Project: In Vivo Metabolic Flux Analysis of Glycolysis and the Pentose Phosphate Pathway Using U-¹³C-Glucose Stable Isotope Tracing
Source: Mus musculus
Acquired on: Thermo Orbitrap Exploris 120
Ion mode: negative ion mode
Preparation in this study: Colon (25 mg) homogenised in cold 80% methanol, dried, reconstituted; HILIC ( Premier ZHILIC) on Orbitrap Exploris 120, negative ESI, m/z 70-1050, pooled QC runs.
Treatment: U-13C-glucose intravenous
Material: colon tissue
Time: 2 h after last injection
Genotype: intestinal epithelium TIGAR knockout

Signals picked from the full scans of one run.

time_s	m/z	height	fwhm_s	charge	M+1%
32	881.518	2.8e5	5	-	-
32	782.327	2.5e5	2	-	-
32	193.025	2.5e5	2	-	-
32	529.313	2.5e5	3	-	-
32	492.346	2.4e5	4	-	-
33	507.273	2.4e6	3	1	33
33	509.289	2.4e6	4	1	37
33	486.283	1.9e6	2	1	27
33	602.346	1.8e6	5	-	-
33	531.273	1.5e6	4	1	34
33	612.261	1.2e6	18	1	32
33	481.257	1.0e6	2	1	35
33	187.134	9.6e5	2	-	-
33	509.344	7.9e5	4	1	24
33	199.134	7.3e5	2	-	-
33	409.236	6.3e5	12	-	-
33	497.288	5.1e5	3	-	-
33	297.134	4.5e5	2	-	-
33	277.123	4.5e5	1	-	-
33	505.257	4.3e5	2	-	-
33	566.366	4.3e5	4	-	-
33	494.325	4.1e5	3	-	-
33	504.273	3.9e5	5	-	-
33	199.170	3.9e5	3	-	-
33	807.503	3.6e5	2	-	-
33	405.143	3.6e5	1	-	-
33	690.337	3.4e5	1	-	-
33	716.353	3.3e5	1	-	-
33	561.331	3.0e5	3	-	-
33	636.349	2.6e5	14	-	-
33	474.331	2.5e5	5	-	-
33	684.455	2.4e5	3	-	-
33	562.224	2.5e6	2	1	40
33	129.019	9.6e5	1	-	-
33	566.383	8.4e5	4	1	24
33	532.341	6.8e5	2	1	40
33	563.347	6.6e5	4	1	35
33	450.299	6.1e5	2	-	-
33	526.295	5.7e5	1	1	32
33	534.356	4.8e5	2	1	43
33	285.207	4.7e5	2	-	-
33	490.331	4.5e5	1	-	-
33	786.529	4.4e5	5	-	-
33	1049.679	4.3e5	4	-	-
33	275.023	4.1e5	1	-	-
33	734.364	3.6e5	1	-	-
33	535.316	3.3e5	2	-	-
33	732.348	3.3e5	1	-	-
33	576.330	3.3e5	2	-	-
33	138.588	3.0e5	2	-	-
33	360.149	2.9e5	1	-	-
33	270.208	2.9e5	2	-	-
33	211.134	2.8e5	3	-	-
33	606.250	2.8e5	2	-	-
33	460.283	1.8e6	2	1	28
33	143.108	1.7e6	1	-	-
33	524.278	1.6e6	2	1	29
33	253.145	1.6e6	1	-	-
33	540.367	1.4e6	3	1	37
33	274.112	1.0e6	1	-	-
33	360.196	7.2e5	1	-	-
33	233.097	6.9e5	1	-	-
33	931.615	6.6e5	2	1	56
33	99.009	5.0e5	2	-	-
33	957.631	4.7e5	2	-	-
33	202.054	4.5e5	1	-	-
33	566.346	4.3e5	3	1	53
33	260.096	4.1e5	2	-	-
33	1001.657	3.8e5	1	-	-
33	492.310	3.8e5	2	-	-
33	557.319	3.6e5	16	-	-
33	287.223	3.4e5	2	-	-
33	624.204	3.0e5	2	-	-
33	469.257	2.7e5	3	-	-
33	1003.671	2.7e5	2	-	-
33	488.314	2.6e5	3	-	-
33	530.325	2.5e5	2	-	-
33	93.035	2.1e6	1	-	-
33	504.310	2.1e6	2	1	36
33	315.197	1.8e6	1	1	23
33	471.312	1.5e6	2	1	34
33	389.270	1.2e6	2	1	23
33	203.082	9.8e5	2	-	-
33	975.641	9.7e5	2	1	58
33	301.123	9.4e5	1	-	-
33	496.274	9.1e5	2	1	21
33	369.214	7.1e5	2	-	-
33	233.118	6.4e5	2	-	-
33	329.233	5.4e5	2	-	-
33	219.077	5.3e5	1	-	-
33	466.330	4.6e5	2	-	-
33	271.207	3.7e5	2	-	-
33	832.534	3.2e5	1	-	-
33	287.107	3.1e5	1	-	-
33	560.208	2.6e5	3	-	-
33	189.128	2.6e5	1	-	-
34	221.082	2.3e6	1	-	-
34	466.294	1.7e6	2	1	22
34	451.143	1.6e6	2	1	24
34	296.082	1.5e6	1	-	-
